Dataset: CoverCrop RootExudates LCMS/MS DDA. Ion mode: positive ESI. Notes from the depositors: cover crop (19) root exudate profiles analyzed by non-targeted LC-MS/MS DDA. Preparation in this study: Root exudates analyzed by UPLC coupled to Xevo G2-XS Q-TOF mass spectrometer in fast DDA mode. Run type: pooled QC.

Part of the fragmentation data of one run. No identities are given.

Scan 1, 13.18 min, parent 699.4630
699.4747  100.0; 699.4042  0.5; 698.9731  2.9

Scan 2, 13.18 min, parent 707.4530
690.3990  46.4; 666.2628  37.5; 664.4153  41.1; 663.4584  100.0; 649.5820  44.6; 607.4056  41.1; 561.4532  41.1; 553.0093  39.3; 435.3643  37.5; 407.2948  41.1; 357.0774  37.5; 352.1943  35.7; 339.1387  37.5; 235.1793  57.1; 233.1776  66.1; 215.1733  42.9; 176.1354  50.0; 147.0679  42.9; 146.1073  35.7; 131.0593  35.7; 117.0914  37.5; 115.0800  64.3

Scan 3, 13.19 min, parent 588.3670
586.4761  79.1; 584.2984  44.2; 542.1292  51.2; 505.3190  46.5; 467.2948  51.2; 423.3871  46.5; 355.2684  100.0; 333.2648  76.8; 327.2770  55.8; 252.1651  48.8; 250.0161  81.4; 229.1797  62.8; 222.1955  48.8; 138.0947  67.5

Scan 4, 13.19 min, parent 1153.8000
1132.6840  69.2; 1111.5756  61.5; 906.5005  48.7; 876.9227  100.0; 745.4434  56.4

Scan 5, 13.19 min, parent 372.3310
372.3343  13.3; 355.1618  12.1; 355.0919  15.8; 331.2408  12.1; 323.0131  24.9; 313.1003  38.8; 299.1922  17.0; 290.8358  13.9; 274.0264  12.1; 271.1187  16.4; 267.9891  11.5; 267.0044  100.0; 259.1472  12.1; 250.9727  16.4; 239.1232  21.2; 217.1219  17.0; 173.1009  17.6; 167.0701  12.7; 139.0370  12.7; 115.0027  11.5; 112.1200  12.1; 109.1065  20.0

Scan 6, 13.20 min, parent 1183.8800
1183.8838  47.3; 1174.5933  40.0; 1167.2449  43.6; 1141.1132  40.0; 1107.6675  100.0; 1083.9238  38.2; 1075.6626  67.3; 992.9346  32.7; 580.6958  54.6; 539.2752  38.2

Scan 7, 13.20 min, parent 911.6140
911.6162  100.0; 893.5835  5.0; 870.5938  5.0; 828.4949  5.0; 768.5024  5.3; 708.1677  13.1; 707.1763  9.5; 679.4441  5.6; 626.6306  6.2; 621.4255  7.8; 559.0945  5.0; 551.9506  6.4

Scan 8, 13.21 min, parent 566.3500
542.3571  60.0; 466.2126  76.6; 443.8049  60.0; 443.7861  76.6; 373.2286  60.0; 327.3023  90.0; 315.1564  66.6; 256.1455  66.6; 241.1016  100.0; 209.1894  66.6

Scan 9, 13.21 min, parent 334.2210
334.2207  100.0; 318.2257  36.8; 317.2134  43.9; 316.2234  42.1; 292.2078  43.9; 278.1758  36.8; 275.1933  31.6; 264.1644  45.6; 249.1451  42.1; 248.1351  40.3; 246.1293  31.6; 207.1934  31.6; 187.1491  35.1; 164.1519  35.1; 107.9729  59.0; 107.9663  38.6

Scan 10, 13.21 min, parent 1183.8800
1113.6155  95.4; 1107.8599  77.2; 953.1028  100.0; 834.4592  81.8; 661.3120  97.7; 642.8141  68.2; 604.6248  72.7

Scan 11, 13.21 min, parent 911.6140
911.6126  100.0; 893.6771  4.1; 871.0044  5.2; 849.6935  5.5; 844.5383  4.4; 826.7181  6.1; 707.1745  4.6; 660.4380  4.1; 494.4749  4.8; 466.5572  3.9; 318.0177  5.2; 312.2518  8.9

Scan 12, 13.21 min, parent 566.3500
566.3535  100.0; 557.8414  8.2; 545.0414  6.2; 524.9880  15.7; 502.2148  6.5; 462.0844  8.2; 443.8039  15.7; 442.7440  6.5; 406.3788  6.5; 314.1717  8.2; 310.3111  7.5; 301.0666  8.2; 189.0184  12.0; 163.0438  8.9
